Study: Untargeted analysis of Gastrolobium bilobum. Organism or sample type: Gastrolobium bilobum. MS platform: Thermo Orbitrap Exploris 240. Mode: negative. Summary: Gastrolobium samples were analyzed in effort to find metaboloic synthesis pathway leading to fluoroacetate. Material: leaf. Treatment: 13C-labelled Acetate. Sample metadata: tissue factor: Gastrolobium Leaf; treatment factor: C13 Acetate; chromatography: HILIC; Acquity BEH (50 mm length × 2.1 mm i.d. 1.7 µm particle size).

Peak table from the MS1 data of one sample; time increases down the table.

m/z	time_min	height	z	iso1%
255.8222	0.41	5.1e5	-	-
197.8080	0.41	2.5e5	-	-
213.8835	0.41	1.9e5	-	-
259.8161	0.41	1.8e5	-	-
297.8691	0.41	1.6e5	-	-
299.8662	0.41	1.5e5	-	-
194.8557	0.41	1.4e5	-	-
196.8532	0.41	1.0e5	-	-
199.8050	0.41	9.5e4	-	-
292.8963	0.41	8.9e4	-	-
188.8947	0.41	8.5e4	-	-
155.8656	0.41	5.4e4	-	-
224.9088	0.41	5.6e5	-	-
212.8847	0.41	3.4e5	-	-
186.8976	0.41	2.5e5	-	-
168.8871	0.41	1.9e5	-	-
261.8926	0.41	1.9e5	-	-
222.8299	0.41	1.8e5	-	-
383.8471	0.41	1.0e5	-	-
249.1529	0.41	7.3e4	-	-
221.8746	0.41	5.7e5	-	-
224.8271	0.41	2.1e5	-	-
284.8382	0.41	1.3e5	-	-
231.0372	0.41	2.7e5	-	-
168.0414	0.41	2.6e5	-	-
226.8242	0.41	5.6e4	-	-
223.8723	0.42	4.2e5	-	-
226.9092	0.42	1.4e5	-	-
382.1620	0.42	1.2e5	-	-
237.8864	0.42	1.0e5	-	-
225.8699	0.42	1.0e5	-	-
224.8712	0.42	9.8e4	-	-
352.9922	0.42	7.9e4	-	-
290.9083	0.42	7.4e4	-	-
60.4744	0.42	5.4e4	-	-
389.0635	0.42	2.4e5	-	-
405.0373	0.42	1.4e5	-	-
333.8993	0.42	7.9e4	-	-
419.9857	0.42	1.4e5	-	-
237.0363	0.42	8.8e4	-	-
87.0087	0.42	6.3e4	-	-
184.0324	0.42	1.1e5	-	-
163.8974	0.42	9.7e4	-	-
426.1156	0.42	9.5e4	-	-
246.8644	0.42	7.6e4	-	-
165.8944	0.42	6.8e4	-	-
193.9107	0.43	1.6e5	-	-
348.8691	0.43	6.6e4	-	-
231.9431	0.43	5.8e5	-	-
120.0316	0.43	1.8e5	-	-
316.9206	0.43	1.5e5	-	-
188.9041	0.43	1.2e5	-	-
66.0098	0.43	1.1e5	-	-
211.9213	0.43	9.2e4	-	-
202.9288	0.43	6.6e4	-	-
276.8679	0.43	6.1e5	-	-
276.9891	0.43	2.4e5	-	-
339.9847	0.43	2.1e5	-	-
169.0214	0.43	1.5e5	-	-
227.0538	0.43	1.4e5	-	-
365.8494	0.43	1.3e5	-	-
344.9537	0.43	1.0e5	-	-
174.0408	0.43	6.9e4	-	-
224.0775	0.43	6.0e4	-	-
259.8777	0.43	4.3e5	-	-
161.0819	0.43	3.7e5	-	-
260.8974	0.43	3.4e5	-	-
258.9017	0.43	2.0e5	-	-
233.8785	0.43	1.7e5	-	-
103.9208	0.43	1.3e5	-	-
341.9426	0.43	1.0e5	-	-
60.4751	0.43	9.2e4	-	-
428.8449	0.43	8.9e4	-	-
220.9271	0.43	8.5e4	-	-
247.8992	0.43	1.8e5	-	-
227.0598	0.43	1.5e5	-	-
254.9239	0.43	9.2e4	-	-
190.9164	0.43	6.3e4	-	-
63.9926	0.44	5.6e5	-	-
293.9433	0.44	2.8e5	-	-
177.9085	0.44	1.7e5	-	-
263.9173	0.44	1.4e5	-	-
288.9896	0.44	1.2e5	-	-
121.0295	0.44	1.1e5	-	-
277.9481	0.44	9.8e4	-	-
301.8913	0.44	7.7e4	-	-
149.9135	0.44	2.3e5	-	-
281.9428	0.44	1.6e5	-	-
246.9273	0.44	1.2e5	-	-
163.9288	0.44	6.7e4	-	-
207.9064	0.44	1.5e5	-	-
290.0703	0.44	1.2e5	-	-
148.9702	0.44	1.2e5	-	-
343.9222	0.44	1.1e5	-	-
319.8887	0.44	1.0e5	-	-
185.9625	0.44	1.0e5	-	-
103.0401	0.44	8.2e4	-	-
62.9854	0.44	3.2e5	-	-
186.9059	0.44	2.3e5	-	-
399.8293	0.44	1.3e5	-	-
323.9534	0.44	1.2e5	-	-
62.9926	0.44	1.2e5	-	-
284.9004	0.44	8.2e4	-	-
147.9630	0.44	7.9e4	-	-
253.8886	0.44	6.0e4	-	-
249.8919	0.45	4.1e5	-	-
206.9101	0.45	1.3e5	-	-
232.8586	0.45	1.2e5	-	-
251.8895	0.45	9.2e4	-	-
396.1511	0.45	2.7e5	-	-
278.8649	0.45	2.1e5	-	-
163.9179	0.45	8.5e4	-	-
283.9887	0.45	7.8e4	-	-
297.1532	0.45	5.5e4	-	-
382.8396	0.45	2.6e5	-	-
249.9222	0.45	2.5e5	-	-
349.9692	0.45	7.0e4	-	-
263.0159	0.45	2.5e5	-	-
332.8953	0.45	1.6e5	-	-
66.0098	0.45	9.5e4	-	-
212.9792	0.45	7.5e4	-	-
244.9762	0.46	6.6e4	-	-
226.8696	0.46	7.7e4	-	-
195.9118	0.46	7.2e4	-	-
334.8837	0.46	2.4e5	-	-
425.1350	0.46	7.9e4	-	-
187.0612	0.46	7.8e4	-	-
333.8993	0.46	6.5e4	-	-
161.8846	0.47	1.5e5	-	-
103.9186	0.47	7.9e4	-	-
310.8597	0.47	6.6e4	-	-
118.9243	0.47	5.8e4	-	-
431.1920	0.47	1.8e5	-	-
209.9490	0.47	1.5e5	-	-
197.9065	0.47	1.1e5	-	-
60.4751	0.47	8.2e4	-	-
171.9470	0.47	6.9e4	-	-
204.9320	0.47	1.4e5	-	-
313.9351	0.47	1.1e5	-	-
351.8606	0.47	9.0e4	-	-
75.0088	0.47	5.5e4	-	-
246.8950	0.47	3.8e5	-	-
241.8862	0.47	2.3e5	-	-
159.8868	0.47	2.1e5	-	-
191.0198	0.47	1.0e5	-	-
147.9630	0.47	5.3e4	-	-
93.0079	0.48	4.6e5	-	-
326.1095	0.48	1.4e5	-	-
368.9662	0.48	1.3e5	-	-
233.9296	0.48	9.0e4	-	-
202.9288	0.48	8.2e4	-	-
281.0416	0.48	6.9e4	-	-
243.8831	0.48	1.3e5	-	-
336.8692	0.48	5.7e4	-	-
394.1719	0.48	1.5e5	-	-
241.8781	0.48	1.5e5	-	-
252.9161	0.48	1.2e5	-	-
307.8646	0.48	7.8e4	-	-
317.9267	0.48	7.7e4	-	-
68.9958	0.48	5.1e4	-	-
273.8834	0.48	3.8e5	-	-
194.9058	0.48	3.6e5	-	-
60.4751	0.48	8.4e4	-	-
228.9048	0.48	7.9e4	-	-
212.9109	0.48	7.4e4	-	-
98.9392	0.48	6.7e4	-	-
234.8556	0.48	6.7e4	-	-
450.1988	0.49	4.8e5	1	34
261.8745	0.49	1.8e5	-	-
301.8911	0.49	6.8e4	-	-
294.0420	0.49	6.6e4	-	-
227.0568	0.49	1.5e5	-	-
360.9155	0.49	9.2e4	-	-
242.9066	0.49	8.8e4	-	-
235.8752	0.49	5.8e4	-	-
241.9118	0.49	3.3e5	-	-
116.9285	0.49	2.7e5	-	-
115.9208	0.49	2.6e5	-	-
236.9092	0.49	9.6e4	-	-
234.8325	0.49	7.4e4	-	-
129.9758	0.49	6.7e4	-	-
162.9138	0.49	5.9e5	-	-
288.9113	0.49	2.5e5	-	-
136.8917	0.49	2.4e5	-	-
269.9064	0.49	2.2e5	-	-
237.0363	0.49	9.0e4	-	-
201.9060	0.49	8.8e4	-	-
266.9122	0.50	2.3e5	-	-
299.8924	0.50	2.3e5	-	-
373.8085	0.50	1.3e5	-	-
435.1877	0.50	8.2e4	-	-
416.8197	0.50	6.5e4	-	-
159.9191	0.50	2.4e5	-	-
419.9858	0.50	1.2e5	-	-
241.9197	0.50	1.2e5	-	-
220.9271	0.50	8.0e4	-	-
250.8987	0.50	7.8e4	-	-
352.9920	0.50	7.6e4	-	-
256.0858	0.50	5.9e4	-	-
278.0679	0.50	1.6e5	-	-
290.9082	0.50	1.3e5	-	-
225.8699	0.50	1.1e5	-	-
231.8831	0.50	9.1e4	-	-
145.9188	0.50	8.0e4	-	-
163.9119	0.50	1.6e5	-	-
283.9023	0.50	1.0e5	-	-
402.8377	0.50	1.0e5	-	-
219.9189	0.50	8.1e4	-	-
420.1510	0.50	6.9e4	-	-
174.0407	0.50	6.2e4	-	-
244.9855	0.50	5.4e4	-	-
134.8947	0.51	6.0e5	-	-
163.8974	0.51	1.3e5	-	-
504.1719	0.51	8.9e4	-	-
288.0920	0.51	7.7e4	-	-
338.8750	0.51	1.3e5	-	-
279.9275	0.51	9.8e4	-	-
226.8694	0.51	5.2e4	-	-
448.1098	0.51	2.5e5	-	-
432.1876	0.51	2.4e5	-	-
241.0830	0.51	1.1e5	-	-
332.8838	0.51	6.1e4	-	-
385.8476	0.51	1.5e5	-	-
227.0534	0.51	1.2e5	-	-
348.8691	0.51	1.0e5	-	-
180.8876	0.51	8.3e4	-	-
310.8598	0.51	5.7e4	-	-
287.0885	0.52	5.1e5	-	-
467.9746	0.52	7.1e4	-	-
247.9175	0.52	3.2e5	-	-
311.8571	0.52	2.7e5	-	-
118.9926	0.52	1.3e5	-	-
236.9527	0.52	8.5e4	-	-
246.8645	0.52	8.5e4	-	-
201.0768	0.52	6.6e4	-	-
418.0992	0.52	6.2e5	1	21
249.8489	0.52	4.1e5	-	-
251.8458	0.52	2.9e5	-	-
434.2032	0.52	1.7e5	-	-
222.8740	0.52	1.5e5	-	-
400.1182	0.52	8.2e4	-	-
231.9245	0.52	6.3e4	-	-
282.8411	0.52	2.3e5	-	-
425.1347	0.52	7.6e4	-	-
184.9844	0.52	5.1e4	-	-
284.8381	0.53	1.7e5	-	-
294.0764	0.53	7.8e4	-	-
319.8887	0.53	7.7e4	-	-
385.1139	0.53	6.7e4	-	-
222.8298	0.53	2.9e5	-	-
224.8270	0.53	2.3e5	-	-
261.8924	0.53	1.6e5	-	-
215.8806	0.53	1.0e5	-	-
226.8240	0.53	8.7e4	-	-
231.0371	0.53	8.1e4	-	-
155.8657	0.53	7.6e4	-	-
292.8963	0.53	6.0e4	-	-
197.8522	0.53	5.8e4	-	-
195.8553	0.53	5.7e4	-	-
197.8080	0.53	2.4e5	-	-
212.8847	0.53	2.2e5	-	-
186.8977	0.53	2.0e5	-	-
231.0808	0.53	7.2e4	-	-
383.8471	0.53	7.1e4	-	-
180.9189	0.53	5.0e4	-	-
259.8161	0.53	2.3e5	-	-
213.8834	0.53	2.0e5	-	-
297.8691	0.53	1.9e5	-	-
195.8109	0.53	1.7e5	-	-
263.8901	0.53	1.3e5	-	-
203.0497	0.53	1.1e5	-	-
199.8050	0.53	9.4e4	-	-
168.0414	0.53	9.2e4	-	-
170.8843	0.53	6.3e4	-	-
255.8222	0.54	6.0e5	-	-
257.8192	0.54	5.4e5	-	-
355.1035	0.54	2.0e5	1	21
299.8662	0.54	1.3e5	-	-
366.8573	0.54	1.0e5	-	-
258.8191	0.54	5.2e4	-	-
301.8630	0.54	5.1e4	-	-
304.1034	0.54	1.3e5	-	-
229.9010	0.54	1.2e5	-	-
194.8557	0.54	1.1e5	-	-
417.2128	0.54	6.5e4	-	-
352.0675	0.54	2.1e5	-	-
116.0353	0.54	7.3e4	-	-
289.0719	0.54	1.5e5	1	22
196.8532	0.54	1.0e5	-	-
134.8652	0.55	1.3e5	-	-
335.0773	0.55	6.3e4	-	-
145.0506	0.55	2.4e5	-	-
153.8686	0.55	1.0e5	-	-
163.9288	0.55	5.6e4	-	-
129.9364	0.55	1.4e5	-	-
185.8657	0.55	7.5e4	-	-
241.1081	0.55	5.8e4	-	-
431.1923	0.56	2.2e5	1	23
357.0981	0.56	6.1e5	1	19
239.0925	0.56	4.1e5	-	-
302.0882	0.56	2.0e5	1	17
442.0759	0.56	6.0e4	-	-
143.0350	0.57	6.9e4	-	-
447.1342	0.57	8.6e4	1	36
240.0959	0.57	6.1e4	-	-
197.8898	0.57	1.4e5	-	-
316.9094	0.57	8.9e4	-	-
171.8315	0.57	6.8e4	-	-
213.8795	0.57	5.1e4	-	-
191.8551	0.58	1.2e5	-	-
275.9061	0.58	7.7e4	-	-
197.9632	0.58	1.2e5	-	-
175.9812	0.58	8.0e4	-	-
151.0071	0.58	6.8e4	-	-
235.0208	0.59	6.4e4	-	-
99.0451	0.59	7.0e4	-	-
264.9533	0.59	5.6e4	-	-
93.0078	0.60	3.8e5	-	-
201.9575	0.60	2.5e5	-	-
118.9926	0.60	2.2e5	-	-
396.1512	0.60	1.4e5	1	27
253.0314	0.60	1.2e5	-	-
297.1531	0.60	9.8e4	-	-
189.0768	0.60	8.6e4	-	-
87.0087	0.60	8.3e4	-	-
389.1355	0.60	8.0e4	-	-
214.1085	0.60	7.2e4	-	-
117.0193	0.60	5.5e4	-	-
126.9359	0.60	5.2e4	-	-
386.8413	0.60	5.2e4	-	-
191.0732	0.60	3.4e5	1	8
185.9626	0.60	2.3e5	-	-
325.1843	0.60	1.2e5	1	32
318.9798	0.60	9.4e4	-	-
57.9757	0.60	9.0e4	-	-
188.9418	0.60	8.9e4	-	-
221.9637	0.60	8.2e4	-	-
82.9719	0.60	6.0e4	-	-
362.8754	0.60	5.3e4	-	-
187.0977	0.60	5.2e4	-	-
247.9993	0.60	5.5e5	1	12
171.0663	0.60	3.2e5	1	10
311.1687	0.60	1.8e5	-	-
173.0456	0.60	1.5e5	-	-
434.2117	0.60	1.2e5	-	-
280.1039	0.60	9.8e4	-	-
99.9258	0.60	8.3e4	-	-
190.0768	0.60	8.2e4	-	-
344.9791	0.60	7.3e4	-	-
293.1761	0.60	7.0e4	-	-
185.9474	0.60	6.4e4	-	-
174.9626	0.60	6.4e4	-	-
379.1610	0.60	6.2e4	-	-
218.0459	0.60	5.6e4	-	-
190.0510	0.60	5.2e4	-	-
173.9625	0.60	5.4e5	-	-
247.9630	0.60	5.1e5	-	-
190.9653	0.60	2.4e5	-	-
129.0193	0.60	1.5e5	-	-
387.1298	0.60	1.2e5	-	-
165.0226	0.60	8.2e4	-	-
61.9905	0.60	7.3e4	-	-
248.9627	0.60	6.7e4	-	-
173.0819	0.60	5.3e4	-	-
336.8588	0.60	5.2e4	-	-
89.0244	0.61	4.2e5	-	-
185.0819	0.61	4.2e5	-	-
157.9677	0.61	3.5e5	-	-
163.0401	0.61	2.4e5	1	19
404.1200	0.61	2.0e5	1	22
245.9837	0.61	1.6e5	-	-
423.1792	0.61	1.6e5	1	29
161.0455	0.61	1.1e5	-	-
227.0578	0.61	6.7e4	-	-
186.9342	0.61	5.4e4	-	-
217.1082	0.61	3.2e5	1	16
233.9295	0.61	2.1e5	-	-
61.9895	0.61	1.8e5	-	-
80.9748	0.61	1.5e5	-	-
174.0594	0.61	1.5e5	-	-
129.0557	0.61	1.2e5	-	-
68.9958	0.61	1.2e5	-	-
326.9035	0.61	5.5e4	-	-
188.9496	0.61	1.9e5	-	-
201.0768	0.61	7.0e4	-	-
208.0890	0.61	5.9e4	-	-
168.9894	0.61	5.9e4	-	-
335.8909	0.61	5.7e4	-	-
433.2080	0.61	5.8e5	-	-
229.9372	0.61	3.8e5	-	-
388.0886	0.61	2.4e5	1	19
129.9758	0.61	1.8e5	-	-
132.8679	0.61	1.6e5	-	-
258.9159	0.61	1.5e5	-	-
212.9792	0.61	1.1e5	-	-
244.9854	0.61	6.8e4	-	-
186.0853	0.61	6.2e4	-	-
425.1765	0.61	5.2e4	-	-
249.9423	0.62	6.4e4	-	-
187.0612	0.62	3.1e5	-	-
